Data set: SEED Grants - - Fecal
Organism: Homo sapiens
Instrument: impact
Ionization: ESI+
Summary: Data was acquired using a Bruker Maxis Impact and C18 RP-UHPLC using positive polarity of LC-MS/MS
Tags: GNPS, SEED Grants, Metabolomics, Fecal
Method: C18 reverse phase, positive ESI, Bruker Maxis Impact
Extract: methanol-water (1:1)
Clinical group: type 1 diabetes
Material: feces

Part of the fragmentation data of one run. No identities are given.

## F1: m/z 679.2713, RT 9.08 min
strong: 337.114, 365.147, 366.150, 677.468 | weak: 338.117, 339.119, 367.154, 537.506, 675.979, 676.454, 677.408

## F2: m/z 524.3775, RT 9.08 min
strong: 524.377 | weak: 337.115, 522.355

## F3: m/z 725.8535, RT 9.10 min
strong: 725.853 | weak: 175.140, 313.207, 320.874, 389.266, 409.281, 438.307, 447.306, 467.324, 496.845, 505.352, 545.387, 599.446, 621.426, 679.481, 706.159, 722.505, 723.413, 723.515, 723.622, 723.860, 724.120

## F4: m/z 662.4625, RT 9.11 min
strong: 599.450, 658.947, 659.455, 659.522, 662.459 | weak: 211.096, 265.970, 365.143, 528.812, 626.445, 659.951, 660.471, 660.526

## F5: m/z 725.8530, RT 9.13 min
strong: 725.855 | weak: 117.096, 157.109, 175.138, 233.180, 313.211, 337.112, 371.253, 409.280, 438.304, 447.309, 467.326, 525.878, 563.389, 599.447, 679.489, 706.500, 722.487, 722.542, 723.415, 723.519, 723.610

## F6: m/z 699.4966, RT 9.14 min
strong: 699.495 | weak: 158.970, 177.124, 226.958, 505.345, 662.481, 678.597, 696.248, 696.475, 697.480, 697.976

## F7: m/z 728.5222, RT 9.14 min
strong: 725.519, 725.854, 726.187, 726.523, 728.520 | weak: 724.988, 725.938, 725.995, 726.266, 726.858

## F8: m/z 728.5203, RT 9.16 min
strong: 725.518, 725.855, 726.190, 728.520 | weak: 599.451, 724.993, 725.997, 726.520, 726.857

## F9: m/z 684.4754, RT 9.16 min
strong: 684.475 | weak: 87.046, 337.114, 338.115, 365.144, 366.154, 367.151, 389.273, 661.476, 661.983, 662.490, 680.963, 681.465, 681.977, 682.476, 682.698

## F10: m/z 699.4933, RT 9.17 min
strong: 226.959, 696.477, 697.484, 699.497 | weak: 133.090, 158.968, 337.113, 635.446, 678.606, 696.964, 697.615, 697.988

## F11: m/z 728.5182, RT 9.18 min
strong: 725.519, 725.853, 726.188, 728.519 | weak: 117.095, 175.138, 447.307, 505.346, 724.992, 726.000, 726.522, 726.856

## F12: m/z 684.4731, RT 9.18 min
strong: 684.474 | weak: 337.116, 338.123, 339.117, 365.151, 366.149, 367.152, 505.340, 661.474, 661.963, 662.466, 680.481, 680.965, 681.471, 681.969, 682.470, 682.575

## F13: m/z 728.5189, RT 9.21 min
strong: 725.517, 725.852, 728.519 | weak: 175.139, 337.114, 389.262, 447.306, 505.349, 563.397, 679.475, 724.990, 726.006, 726.187, 726.520, 726.853

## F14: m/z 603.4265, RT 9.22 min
strong: 601.424, 601.925, 603.425 | weak: 133.106, 226.955, 337.117, 362.863, 365.147, 533.395, 600.429, 600.478, 600.918

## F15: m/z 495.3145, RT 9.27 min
strong: 158.970, 495.313 | weak: 90.979, 226.960, 493.345

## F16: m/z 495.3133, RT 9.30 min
strong: 495.313 | weak: 90.979, 158.969, 226.959, 360.858, 400.855, 493.340

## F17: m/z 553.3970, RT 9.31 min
strong: 553.397 | weak: 216.929, 226.956, 322.874, 550.643, 551.359, 551.496

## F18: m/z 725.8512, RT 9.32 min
strong: 725.853 | weak: 117.093, 233.182, 313.206, 337.112, 351.237, 389.263, 409.280, 429.298, 438.298, 438.804, 447.302, 467.327, 496.344, 505.349, 525.365, 611.279, 621.427, 667.346, 679.482, 723.412, 723.531

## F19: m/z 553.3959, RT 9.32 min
strong: 553.397 | weak: 216.928, 226.960, 240.921, 550.642, 551.373

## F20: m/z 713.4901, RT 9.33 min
strong: 713.494 | weak: 117.093, 175.139, 186.128, 226.960, 389.262, 438.303, 438.804, 447.304, 458.316, 496.345, 525.362, 621.429, 679.477, 690.489, 690.996, 709.996, 710.433, 710.485, 710.539, 711.491, 711.539

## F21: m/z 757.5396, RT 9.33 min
strong: 757.541 | weak: 117.091, 158.967, 226.957, 233.184, 244.171, 337.111, 365.147, 389.261, 416.329, 447.308, 725.510, 727.521, 728.010, 728.517, 754.002, 754.522, 755.005, 755.531, 755.576

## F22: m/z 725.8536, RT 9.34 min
strong: 725.854 | weak: 409.285, 438.300, 438.802, 447.310, 467.323, 467.835, 496.344, 496.853, 505.346, 525.359, 554.385, 563.395, 583.401, 621.431, 667.347, 679.488, 722.492, 723.417, 723.529

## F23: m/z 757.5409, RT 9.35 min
strong: 757.541 | weak: 186.129, 215.153, 226.958, 389.263, 447.302, 448.311, 505.345, 545.376, 621.431, 679.476, 728.018, 728.524, 737.541, 754.017, 754.531, 755.014, 755.511, 755.597

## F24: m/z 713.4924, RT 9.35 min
strong: 713.495 | weak: 115.077, 117.092, 157.109, 175.138, 380.255, 389.260, 398.887, 399.228, 447.303, 467.324, 496.344, 505.349, 525.374, 563.391, 621.431, 690.499, 690.996, 691.491, 709.985, 710.501, 711.504

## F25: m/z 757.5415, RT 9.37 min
strong: 757.540 | weak: 117.095, 175.138, 233.178, 389.259, 447.307, 505.349, 621.437, 754.011, 755.581

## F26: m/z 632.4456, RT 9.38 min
strong: 226.959, 632.448 | weak: 90.979, 158.970, 362.936, 629.439, 629.512, 629.951, 630.085, 630.439, 630.516, 630.938

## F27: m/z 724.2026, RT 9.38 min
strong: 117.093, 175.139, 380.258, 389.265, 409.276, 438.305, 447.305, 467.318, 467.825, 496.351, 496.849, 505.348, 554.384, 583.402, 621.438, 667.347, 679.475, 720.486, 720.928, 721.137, 721.491, 722.495

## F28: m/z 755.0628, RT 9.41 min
strong: 117.095, 157.109, 175.139, 186.130, 233.181, 244.171, 313.205, 331.221, 389.263, 390.271, 447.300, 505.348, 563.390, 564.384, 621.434, 679.481, 737.528, 738.524, 751.538, 751.846, 752.543, 753.512

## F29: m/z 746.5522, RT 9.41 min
strong: 117.094, 175.138, 447.305, 505.348, 725.518, 725.851, 726.186, 726.523 | weak: 115.079, 186.128, 226.957, 233.181, 389.263, 563.389, 621.437, 680.484, 713.491, 713.996, 726.856, 737.525, 743.557, 744.545

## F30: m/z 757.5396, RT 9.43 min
strong: 757.541 | weak: 117.093, 389.261, 447.308, 505.346, 679.476
